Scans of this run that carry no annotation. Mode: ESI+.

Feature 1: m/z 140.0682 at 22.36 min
140.068:100 74.097:66 114.089:11 83.007:4

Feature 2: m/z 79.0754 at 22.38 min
63.998:100 61.011:34 62.019:9 62.990:3

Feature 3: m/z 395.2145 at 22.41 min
327.227:100 327.101:15 90.977:14 208.169:3 208.180:3 395.219:2

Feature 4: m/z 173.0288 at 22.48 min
159.013:100 173.029:28 144.998:10 130.982:9 156.998:7 116.966:6 155.071:3

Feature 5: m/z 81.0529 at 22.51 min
81.053:100 65.994:24 63.007:9 64.014:2 79.054:1 64.986:1 54.042:1

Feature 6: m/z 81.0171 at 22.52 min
81.017:100 65.994:62 63.007:19 64.014:5 79.054:3 64.986:3 54.042:2

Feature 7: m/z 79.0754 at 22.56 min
63.998:100 61.011:35 62.019:9 62.990:4

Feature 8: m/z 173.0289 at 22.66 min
159.013:100 173.029:22 130.982:11 144.998:10 156.998:5 116.966:5 155.071:3

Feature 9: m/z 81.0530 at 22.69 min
81.053:100 65.994:29 63.007:10 64.014:3 79.054:1 64.986:1 54.042:1

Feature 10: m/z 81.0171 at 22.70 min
81.017:100 65.994:61 63.007:21 64.014:5 79.054:2 64.986:2 54.042:2

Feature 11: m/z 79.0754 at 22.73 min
63.998:100 61.011:34 62.019:8 62.990:3

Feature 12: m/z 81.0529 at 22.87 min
81.053:100 65.994:26 63.007:9 64.014:2 79.054:1 64.986:1 54.042:1

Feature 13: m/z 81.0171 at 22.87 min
81.017:100 65.994:61 63.007:21 64.014:5 79.054:3 54.042:2 64.986:2

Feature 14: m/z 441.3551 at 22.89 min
441.355:100 315.157:12 171.005:4 189.016:2 373.121:1 230.776:1 368.764:1 183.874:1

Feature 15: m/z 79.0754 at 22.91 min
63.998:100 61.011:34 62.019:8 62.990:4

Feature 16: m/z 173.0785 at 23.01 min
159.013:100 173.079:80 144.998:10 130.982:7 156.997:6 116.966:5

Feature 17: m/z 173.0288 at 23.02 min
159.013:100 173.029:25 130.982:11 144.998:10 156.998:6 116.966:4

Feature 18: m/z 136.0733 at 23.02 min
136.076:100 80.049:19 62.035:18 82.992:17 91.093:17 64.974:17 51.936:16 72.937:16

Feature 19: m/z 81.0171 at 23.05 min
81.017:100 65.994:59 63.007:22 64.014:4 79.054:2 64.986:2 54.042:2

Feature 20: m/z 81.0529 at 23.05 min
81.053:100 65.994:28 63.007:10 64.014:2 64.986:1 79.054:1 54.042:1

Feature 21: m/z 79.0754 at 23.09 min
63.998:100 61.011:34 62.019:9 62.990:4

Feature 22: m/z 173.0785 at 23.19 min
159.014:100 173.079:85 130.982:11 144.998:10 156.998:6 116.966:6 154.982:2

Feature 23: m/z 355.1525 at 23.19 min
355.153:100 142.939:56 91.058:2 82.945:1 275.196:1 90.977:1

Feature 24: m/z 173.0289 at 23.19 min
159.013:100 173.029:24 130.982:10 144.998:9 156.998:6 116.966:4

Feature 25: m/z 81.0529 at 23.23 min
81.053:100 65.994:30 63.007:10 64.014:2 64.986:1 54.042:1 79.054:1

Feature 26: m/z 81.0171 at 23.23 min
81.017:100 65.994:61 63.007:21 64.014:5 54.042:2 79.054:2 64.986:2

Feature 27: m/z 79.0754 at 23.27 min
63.998:100 61.011:34 62.019:9 62.990:4

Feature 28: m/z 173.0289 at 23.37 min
159.013:100 173.029:27 144.998:11 130.982:9 156.998:6 116.967:5

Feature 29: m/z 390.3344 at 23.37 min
360.324:100 358.151:4 390.334:4 111.859:2 140.112:2

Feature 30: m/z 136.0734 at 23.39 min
136.076:100 73.007:18 52.963:15

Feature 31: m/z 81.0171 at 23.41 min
81.017:100 65.994:62 63.007:21 64.015:5 79.054:3 64.986:2 54.042:2

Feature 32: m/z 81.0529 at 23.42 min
81.053:100 65.994:26 63.007:9 64.015:2 64.986:1 79.054:1 54.042:1

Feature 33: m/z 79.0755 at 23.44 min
63.998:100 61.011:34 62.019:8 62.990:3

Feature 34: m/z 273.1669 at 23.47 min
273.168:100 90.977:10 129.018:1 78.958:1

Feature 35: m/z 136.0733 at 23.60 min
136.076:100 96.871:21 91.901:21 123.976:18 94.858:18

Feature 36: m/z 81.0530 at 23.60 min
81.053:100 65.994:28 63.007:9 64.014:2 79.054:2 64.986:1 54.042:1

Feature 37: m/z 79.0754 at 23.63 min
63.998:100 61.011:33 62.019:8 62.990:4

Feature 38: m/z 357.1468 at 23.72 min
357.147:100 142.939:10 325.143:9 267.313:2 68.930:2 124.870:2 69.936:1

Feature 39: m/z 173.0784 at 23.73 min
159.013:100 173.079:76 144.998:11 130.982:8 156.998:6 116.966:4 111.044:3

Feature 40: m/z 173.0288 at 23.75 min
159.013:100 173.029:27 144.998:10 130.982:9 156.998:5 116.966:4

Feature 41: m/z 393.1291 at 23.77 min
325.142:100 142.939:44 90.977:4

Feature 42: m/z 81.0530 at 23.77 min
81.053:100 65.994:29 63.007:10 64.015:2 79.054:1 64.986:1 54.042:1

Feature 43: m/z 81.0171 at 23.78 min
81.017:100 65.994:61 63.007:20 64.014:5 79.054:3 54.042:3 64.986:2

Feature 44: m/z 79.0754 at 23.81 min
63.998:100 61.011:34 62.019:8 62.990:3

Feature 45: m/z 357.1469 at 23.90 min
357.148:100 142.939:16 325.142:14 263.039:2 311.857:2 324.200:2 78.869:2 58.908:2 55.017:1

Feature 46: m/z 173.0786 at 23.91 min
159.013:100 173.079:65 144.998:11 130.982:10 156.998:7 116.967:5

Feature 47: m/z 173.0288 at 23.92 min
159.013:100 173.029:23 144.998:10 130.982:9 156.998:6 116.966:4 111.044:3

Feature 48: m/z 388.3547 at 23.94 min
388.355:100 91.057:4

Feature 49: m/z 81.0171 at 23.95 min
81.017:100 65.994:60 63.007:22 64.015:5 64.986:3 79.054:3 54.042:2 53.039:1

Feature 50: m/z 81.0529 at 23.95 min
81.053:100 65.994:26 63.007:9 64.015:2 79.054:1 64.986:1 54.042:1

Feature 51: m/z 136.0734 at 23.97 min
136.076:100 80.050:31

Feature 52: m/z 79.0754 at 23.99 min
63.998:100 61.011:35 62.019:8 62.990:3

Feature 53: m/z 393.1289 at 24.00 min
325.142:100 142.939:50 90.977:4

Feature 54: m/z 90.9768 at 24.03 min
65.039:100 74.023:42 90.977:42 62.081:39

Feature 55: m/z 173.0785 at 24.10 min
159.013:100 173.079:58 144.998:11 130.982:10 156.998:7 116.966:6 111.044:3

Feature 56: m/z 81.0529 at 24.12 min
81.053:100 65.994:27 63.007:9 64.014:2 79.054:1 64.986:1 54.042:1

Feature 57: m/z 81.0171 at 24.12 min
81.017:100 65.994:60 63.007:22 64.015:5 79.054:3 64.986:2 54.042:1

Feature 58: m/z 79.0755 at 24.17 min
63.998:100 61.011:34 62.019:8 62.990:4

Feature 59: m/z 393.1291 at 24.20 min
325.142:100 142.939:49 90.977:5

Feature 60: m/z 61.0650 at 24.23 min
61.065:100 61.084:52 61.011:10 61.040:5

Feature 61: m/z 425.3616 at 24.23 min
425.361:100 365.194:60 281.136:23 357.147:18 309.131:6 327.142:4 207.063:4 369.153:4 322.310:3 71.086:2 383.205:2 57.070:1

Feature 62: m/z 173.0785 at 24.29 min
159.013:100 173.079:65 144.998:12 130.982:11 156.998:6 116.966:5

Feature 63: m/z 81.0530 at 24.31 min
81.053:100 65.994:28 63.007:10 64.015:2 79.054:1 64.986:1 54.042:1

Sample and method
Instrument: Q Exactive HF
Sample: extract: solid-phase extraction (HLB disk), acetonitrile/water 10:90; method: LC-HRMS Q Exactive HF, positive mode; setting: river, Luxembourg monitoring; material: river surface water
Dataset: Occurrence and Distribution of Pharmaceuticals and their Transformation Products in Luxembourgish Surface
